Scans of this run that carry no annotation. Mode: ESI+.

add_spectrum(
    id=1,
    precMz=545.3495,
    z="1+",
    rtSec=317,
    masses=[527.4351, 249.9964, 526.5835, 487.3199, 485.2357, 460.1273, 463.0688, 383.1980, 528.4974, 425.2513, 501.0965, 509.1709, 488.1991, 514.6214, 484.3866, 164.7953, 537.0177, 462.3112, 448.2365, 318.0197, 313.2064, 486.2888, 293.1746, 344.2972, 392.9821, 510.3615, 488.8935, 405.1918, 502.7036, 454.2247, 415.1784, 358.2684, 167.9458, 399.9369, 455.2145, 483.2791],
    heights=[1000, 587, 565, 468, 409, 376, 293, 290, 252, 228, 209, 205, 185, 152, 145, 138, 135, 131, 128, 126, 117, 114, 109, 109, 107, 105, 104, 96, 95, 91, 87, 85, 83, 77, 75, 71]
)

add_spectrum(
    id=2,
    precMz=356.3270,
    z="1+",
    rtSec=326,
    masses=[339.2235, 338.2657, 318.2754, 268.0290, 311.2816, 282.2253, 320.2612, 297.0565, 267.1459, 271.0278, 297.9928, 296.3200, 227.2355, 314.7965, 293.0171, 330.9831, 312.9270, 333.2276, 181.0086, 290.2828, 256.0374, 255.2046, 321.1204, 160.1060, 213.1401, 170.8501, 295.1075, 283.0221, 278.2421, 208.0930, 273.9031, 309.9535, 266.2428, 128.9199, 258.1258, 264.2964],
    heights=[1000, 688, 610, 291, 253, 231, 209, 202, 197, 188, 168, 163, 161, 156, 146, 138, 130, 129, 116, 116, 112, 108, 107, 105, 97, 89, 86, 80, 80, 79, 66, 63, 63, 60, 58, 56]
)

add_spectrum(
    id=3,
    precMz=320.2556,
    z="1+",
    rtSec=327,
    masses=[320.2511, 263.0198, 264.0098, 302.2066, 301.2506],
    heights=[1000, 743, 299, 23, 17]
)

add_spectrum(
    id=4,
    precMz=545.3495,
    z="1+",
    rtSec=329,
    masses=[485.1870, 460.7448, 488.2326, 487.1612, 313.2135, 526.6620, 527.3397, 489.4528, 275.2623, 508.1371, 256.2384, 444.4930, 519.1064, 507.0750, 224.0568, 345.0928, 168.1065, 427.1485, 516.4919, 373.1146, 379.3086, 384.2084, 435.3529, 503.1521, 185.1091, 356.3595, 441.3287, 371.1929, 481.4229, 462.2838, 528.2856, 459.9265, 363.1854, 289.1566, 343.2575, 419.4922],
    heights=[1000, 899, 851, 492, 472, 426, 362, 320, 319, 299, 288, 287, 281, 248, 218, 213, 210, 201, 199, 193, 161, 157, 153, 150, 139, 137, 135, 132, 131, 127, 122, 121, 109, 108, 108, 106]
)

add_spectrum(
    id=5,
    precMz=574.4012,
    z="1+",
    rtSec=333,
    masses=[455.1881, 522.4739, 464.7784, 213.8149, 372.2151, 188.8738, 346.1638, 280.9391, 211.0061],
    heights=[1000, 364, 294, 293, 291, 279, 274, 272, 262]
)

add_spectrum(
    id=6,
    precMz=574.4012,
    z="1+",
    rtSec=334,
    masses=[556.4479, 488.3251, 487.3761, 514.3876, 557.3559, 516.4196, 566.2279, 455.1707, 539.2913, 515.6562, 517.1830, 435.3577, 486.7178, 565.1910, 447.4471, 538.3216, 531.0383, 532.3833, 387.0323, 530.3229, 489.0985, 542.8659, 262.2982, 456.4801, 383.8281, 458.3775, 546.0569, 518.3093, 511.8711, 454.3290, 143.0680, 184.0749, 340.2714, 511.1563, 393.3155, 537.5074],
    heights=[1000, 379, 352, 278, 242, 166, 155, 152, 147, 137, 136, 126, 109, 106, 100, 85, 85, 81, 80, 79, 79, 67, 64, 63, 58, 57, 51, 50, 49, 47, 46, 45, 44, 43, 41, 41]
)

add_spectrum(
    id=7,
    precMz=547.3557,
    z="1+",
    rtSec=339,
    masses=[529.3684, 530.2996, 538.4209, 528.5230, 487.2386, 488.2639, 371.1562, 475.3156, 262.3175, 511.3424, 515.2275, 509.1126, 483.5292, 308.7799, 465.0006, 491.2140, 503.1670, 249.8945, 352.3610, 280.0933, 403.3086, 484.1502, 291.2230, 489.2009, 515.8763, 273.8846, 521.1650, 505.1340, 431.1923, 540.2040, 133.0471],
    heights=[1000, 699, 627, 289, 266, 158, 146, 97, 68, 65, 62, 54, 49, 48, 47, 46, 45, 44, 44, 38, 33, 31, 29, 29, 27, 25, 24, 23, 21, 21, 20]
)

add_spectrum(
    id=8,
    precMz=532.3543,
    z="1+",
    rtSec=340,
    masses=[487.2115, 431.1724, 487.8610],
    heights=[1000, 236, 30]
)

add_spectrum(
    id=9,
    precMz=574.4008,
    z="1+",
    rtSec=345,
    masses=[556.3237, 488.3993, 557.4244, 487.2878, 455.2768, 565.0964, 489.2702, 514.2541, 529.8817, 335.3206, 538.4535, 361.3563, 367.3011, 436.4151, 565.9689, 385.3182, 516.2983, 320.1879, 476.2140, 521.8823, 297.2694, 274.3033, 528.5059, 547.8000, 492.2680, 277.0260],
    heights=[1000, 342, 239, 230, 138, 66, 65, 60, 54, 48, 47, 45, 44, 39, 38, 36, 33, 33, 32, 31, 27, 24, 23, 23, 22, 21]
)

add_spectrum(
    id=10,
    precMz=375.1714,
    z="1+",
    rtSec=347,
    masses=[319.1096, 375.1725, 263.0471, 320.1141],
    heights=[1000, 629, 504, 25]
)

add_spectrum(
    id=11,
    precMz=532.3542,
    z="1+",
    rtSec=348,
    masses=[375.1723, 431.2349, 487.2974, 532.3545, 319.1096],
    heights=[1000, 850, 313, 54, 42]
)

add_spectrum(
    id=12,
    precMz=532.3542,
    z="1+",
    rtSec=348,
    masses=[487.2325, 431.1882],
    heights=[1000, 243]
)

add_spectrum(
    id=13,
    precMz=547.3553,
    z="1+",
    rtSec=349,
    masses=[529.4674, 530.4170, 538.2540, 528.6469, 487.1759, 488.3315, 538.9700, 431.3055, 491.2379, 512.2153, 291.3289, 475.4132, 423.3430, 362.0648, 503.3500, 336.1033, 504.2404, 262.2397, 462.2185, 464.8470, 283.3154, 184.8788, 249.9794, 483.3799, 435.6912, 531.3741, 371.1846, 432.4409, 213.0384, 515.2057, 439.4512, 179.1711, 403.3680, 177.0144, 379.3766, 163.0028],
    heights=[1000, 902, 853, 478, 355, 177, 175, 77, 69, 69, 68, 67, 64, 55, 47, 45, 42, 42, 41, 40, 39, 37, 36, 36, 35, 34, 34, 33, 29, 28, 26, 26, 25, 25, 24, 22]
)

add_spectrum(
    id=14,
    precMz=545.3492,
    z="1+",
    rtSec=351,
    masses=[526.3429, 527.3690, 186.1989, 185.0507, 270.2580, 184.0967, 259.1791, 486.7700, 356.2821, 306.9144, 425.3354, 485.1414, 517.5153, 391.1837, 489.0395, 502.9750],
    heights=[1000, 431, 334, 239, 227, 145, 115, 78, 67, 60, 45, 44, 42, 40, 36, 22]
)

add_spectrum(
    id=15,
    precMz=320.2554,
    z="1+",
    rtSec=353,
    masses=[263.0122, 264.0146],
    heights=[1000, 366]
)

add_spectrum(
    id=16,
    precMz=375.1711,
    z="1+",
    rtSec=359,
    masses=[319.1096, 375.1725, 263.0471],
    heights=[1000, 622, 482]
)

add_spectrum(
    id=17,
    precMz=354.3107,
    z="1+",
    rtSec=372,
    masses=[336.3008, 103.0787, 296.2021, 335.3529, 267.0157, 337.2759, 175.0860, 318.1190, 116.1252, 319.3518, 312.3904, 294.2718, 242.0534, 309.3296, 269.0444, 279.2262, 189.9568, 295.2027, 317.3295, 297.3147, 339.1270, 212.0548, 196.9099, 254.0110, 220.2558, 281.3022, 205.0857, 155.0978, 241.0363, 115.1381, 183.1927, 173.0188, 283.1785, 310.9279, 222.2645, 227.1564],
    heights=[1000, 838, 698, 346, 292, 290, 288, 283, 262, 221, 171, 161, 156, 146, 140, 129, 128, 125, 116, 111, 106, 102, 95, 94, 93, 88, 86, 86, 76, 76, 75, 73, 73, 72, 70, 62]
)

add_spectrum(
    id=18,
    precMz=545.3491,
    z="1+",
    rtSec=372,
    masses=[184.0733, 185.0768, 227.0830, 484.1910, 104.1064, 167.9928, 483.1882],
    heights=[1000, 214, 70, 42, 41, 39, 24]
)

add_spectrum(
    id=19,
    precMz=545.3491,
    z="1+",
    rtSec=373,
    masses=[184.0147, 527.4046, 526.3698, 483.1873, 185.0923, 485.2458, 489.1402, 318.2994, 487.3315, 513.4012, 509.3396, 345.1833, 486.5829, 500.3213, 501.2453, 528.4130, 463.2193, 506.9390, 484.4929, 491.1939, 357.2949, 536.4486, 490.0430, 461.0618],
    heights=[1000, 623, 590, 146, 140, 117, 72, 62, 51, 45, 40, 37, 35, 33, 33, 30, 29, 29, 25, 24, 23, 22, 22, 21]
)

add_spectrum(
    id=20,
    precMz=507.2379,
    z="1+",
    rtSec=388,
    masses=[146.9817, 361.2733, 383.2554, 369.2975, 203.1793, 184.0729, 129.0547, 119.0854, 133.1012],
    heights=[1000, 234, 200, 114, 44, 38, 33, 26, 22]
)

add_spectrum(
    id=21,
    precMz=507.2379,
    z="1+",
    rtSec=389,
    masses=[383.2566, 498.9706, 489.4329, 449.2551, 147.0496, 488.4221, 361.3786, 369.3682, 447.1404, 448.4041, 296.3019, 461.4769, 490.5260, 463.3790],
    heights=[1000, 169, 137, 129, 111, 76, 74, 44, 36, 30, 29, 25, 24, 21]
)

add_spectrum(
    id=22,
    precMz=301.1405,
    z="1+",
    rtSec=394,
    masses=[301.1403, 283.2721, 265.2900, 282.3370, 245.1344, 284.2639, 240.2690, 227.2631, 247.3017, 255.2081, 173.2100, 151.0830, 244.2240, 228.2120, 266.2589, 253.2671, 241.1949, 186.1895, 187.1451, 199.1958, 171.1999, 257.2697, 197.9680, 246.2884, 180.2330],
    heights=[1000, 391, 136, 66, 61, 48, 29, 27, 25, 18, 18, 16, 15, 14, 12, 11, 11, 10, 10, 9, 9, 9, 9, 9, 8]
)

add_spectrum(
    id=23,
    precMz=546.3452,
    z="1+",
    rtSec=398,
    masses=[184.0735, 104.1068, 185.0770, 527.3329, 105.1101, 186.0777, 546.3455, 528.3347, 124.9998],
    heights=[1000, 346, 255, 123, 84, 50, 43, 43, 30]
)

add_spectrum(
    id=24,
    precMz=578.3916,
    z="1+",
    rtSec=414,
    masses=[520.3015, 560.4463, 559.4487, 549.1294, 517.1850, 566.4981, 569.7449, 279.0832, 561.3131, 542.4049, 567.2616, 521.0624, 541.5522, 523.1060, 239.2476, 519.1476, 184.1592, 298.0595, 547.7624, 504.1404, 522.0838, 568.4981, 147.0844, 283.3392, 165.1909],
    heights=[1000, 195, 166, 78, 53, 53, 50, 44, 43, 41, 40, 38, 36, 32, 31, 28, 28, 27, 26, 25, 25, 25, 24, 23, 22]
)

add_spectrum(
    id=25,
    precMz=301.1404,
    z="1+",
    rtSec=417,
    masses=[301.1424, 282.2827, 228.1456, 283.2529, 245.0661, 229.1718, 240.2245, 246.0848, 255.1609, 265.2919, 264.2760, 271.9413, 247.3032, 259.2003, 191.2433, 244.2382],
    heights=[1000, 235, 187, 82, 32, 26, 21, 18, 15, 14, 9, 9, 8, 6, 6, 5]
)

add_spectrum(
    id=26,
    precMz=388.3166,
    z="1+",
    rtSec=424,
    masses=[371.2127, 370.2032, 328.2464, 347.1212, 343.3667, 332.3152, 330.2293, 342.4074, 258.0178, 353.2185, 312.1357, 372.2987, 269.1697, 259.2433, 303.0897, 330.9771, 286.2673, 129.0858, 313.2713, 176.1945, 329.2003, 254.9178, 297.1871, 154.1173, 163.1089, 355.8858, 386.3794],
    heights=[1000, 296, 160, 120, 70, 67, 64, 51, 45, 43, 39, 39, 34, 33, 27, 27, 26, 26, 25, 24, 24, 22, 22, 22, 21, 21, 20]
)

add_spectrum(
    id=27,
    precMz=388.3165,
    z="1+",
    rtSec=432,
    masses=[371.2429, 347.2919, 370.3112, 332.2058, 343.2491, 327.9948, 345.1174, 290.1543, 371.8556, 129.0586, 352.4036, 289.1473, 329.1929, 226.1339, 353.1602, 269.2180, 304.2467, 245.1912, 246.9953, 172.1571, 159.1796, 346.2825, 267.0780, 147.0061, 344.1659, 169.1640, 272.2208, 358.4423],
    heights=[1000, 210, 209, 187, 172, 157, 123, 77, 68, 59, 56, 56, 52, 52, 50, 50, 41, 39, 38, 37, 32, 31, 30, 30, 28, 27, 27, 23]
)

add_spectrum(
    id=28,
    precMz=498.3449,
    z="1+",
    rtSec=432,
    masses=[479.4174, 184.0827, 480.3679, 185.0619, 186.0527, 478.5366, 481.1282],
    heights=[1000, 978, 688, 403, 188, 51, 20]
)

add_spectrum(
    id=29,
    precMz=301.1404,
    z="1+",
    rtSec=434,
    masses=[301.1415, 245.0786],
    heights=[1000, 12]
)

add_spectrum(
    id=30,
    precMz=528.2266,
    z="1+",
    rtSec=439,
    masses=[510.3081, 472.1436, 378.2186, 387.3035, 448.3356, 241.1813, 466.2719, 433.2456, 377.0682, 322.1419, 469.3016, 484.3316, 467.3046, 509.4938, 498.8594, 485.3497, 511.4427, 271.1914, 283.2257, 313.2673, 430.2475, 215.1579, 478.3691, 295.2879],
    heights=[1000, 556, 496, 314, 225, 206, 145, 122, 121, 117, 111, 107, 71, 66, 56, 45, 42, 42, 36, 30, 25, 22, 20, 20]
)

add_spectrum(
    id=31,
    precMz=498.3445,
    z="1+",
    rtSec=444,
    masses=[184.0734, 104.1068, 185.0769, 105.1101, 186.0776, 479.3325, 498.3454, 480.3352, 314.2770, 124.9997],
    heights=[1000, 360, 320, 99, 98, 77, 52, 36, 29, 21]
)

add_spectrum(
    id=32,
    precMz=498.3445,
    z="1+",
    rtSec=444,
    masses=[479.3346, 184.1256, 480.1502, 185.0666],
    heights=[1000, 278, 208, 86]
)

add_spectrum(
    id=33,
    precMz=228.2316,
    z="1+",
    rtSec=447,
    masses=[228.2302, 88.0719, 116.1516, 144.0685, 172.1232, 191.2355, 97.1234, 149.1789, 100.0045, 121.0261, 95.1261, 85.0850, 153.0374, 172.9718],
    heights=[1000, 435, 245, 51, 49, 48, 44, 43, 39, 24, 20, 12, 12, 10]
)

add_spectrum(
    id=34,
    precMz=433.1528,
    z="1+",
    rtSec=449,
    masses=[377.0388, 335.1298, 320.9826, 279.0567, 244.9534, 215.1037, 223.0290, 271.2013, 377.6834, 159.0509],
    heights=[1000, 372, 279, 266, 114, 106, 80, 57, 22, 21]
)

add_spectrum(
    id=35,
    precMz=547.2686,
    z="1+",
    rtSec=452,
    masses=[528.3970, 529.3804, 184.0565, 530.3455, 491.1954, 487.4029, 293.0453],
    heights=[1000, 550, 316, 96, 93, 56, 21]
)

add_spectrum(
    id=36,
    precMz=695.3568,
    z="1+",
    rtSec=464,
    masses=[678.4743, 637.4261, 184.0941, 635.4211, 686.7732, 677.4805, 593.1813, 638.4650, 659.3044, 592.2491, 615.4819, 643.6522, 619.2989, 636.3573, 544.2728, 602.8196, 660.5934, 656.9529, 662.6985, 679.4318, 552.8514, 555.9312, 551.7506, 591.1591, 639.2321, 620.6376, 613.2681, 575.5532, 595.4242, 687.5151, 522.4518, 521.4564, 632.2424, 617.9839, 625.5704, 352.0740],
    heights=[1000, 996, 959, 643, 556, 546, 469, 457, 445, 401, 392, 389, 369, 364, 334, 325, 324, 298, 283, 274, 245, 217, 214, 210, 203, 199, 183, 182, 175, 173, 171, 163, 148, 142, 142, 130]
)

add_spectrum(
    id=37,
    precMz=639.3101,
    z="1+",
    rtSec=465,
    masses=[583.2490, 582.2462, 527.1866, 526.1842, 639.3117, 394.0900, 395.0919, 393.0869, 338.0272, 337.0240, 525.1812, 471.1239, 581.2446, 470.1220, 339.0287],
    heights=[1000, 308, 303, 173, 150, 91, 70, 58, 35, 34, 30, 30, 28, 25, 20]
)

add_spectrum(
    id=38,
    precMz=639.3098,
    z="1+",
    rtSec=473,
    masses=[583.2485, 582.2456, 527.1863, 526.1840, 639.3115, 394.0895, 395.0916, 393.0863, 337.0238, 525.1781, 338.0269, 470.1183, 581.2443, 339.0279, 471.1238],
    heights=[1000, 408, 326, 202, 156, 97, 68, 64, 42, 39, 35, 34, 33, 28, 27]
)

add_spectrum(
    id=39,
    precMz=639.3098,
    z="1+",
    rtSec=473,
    masses=[583.2010, 582.2771, 581.4201, 526.1321, 527.1547],
    heights=[1000, 819, 120, 32, 28]
)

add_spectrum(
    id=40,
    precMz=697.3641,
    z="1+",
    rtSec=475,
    masses=[325.2098, 184.0733, 181.7955, 370.3412, 353.9538, 178.0983, 470.1107, 263.0520, 301.6981, 516.6055, 220.9285],
    heights=[1000, 951, 387, 318, 310, 304, 301, 299, 294, 288, 282]
)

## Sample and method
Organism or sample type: Homo sapiens
Method: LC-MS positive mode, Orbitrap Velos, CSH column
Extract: modified Folch chloroform/methanol
Material: plasma
Title: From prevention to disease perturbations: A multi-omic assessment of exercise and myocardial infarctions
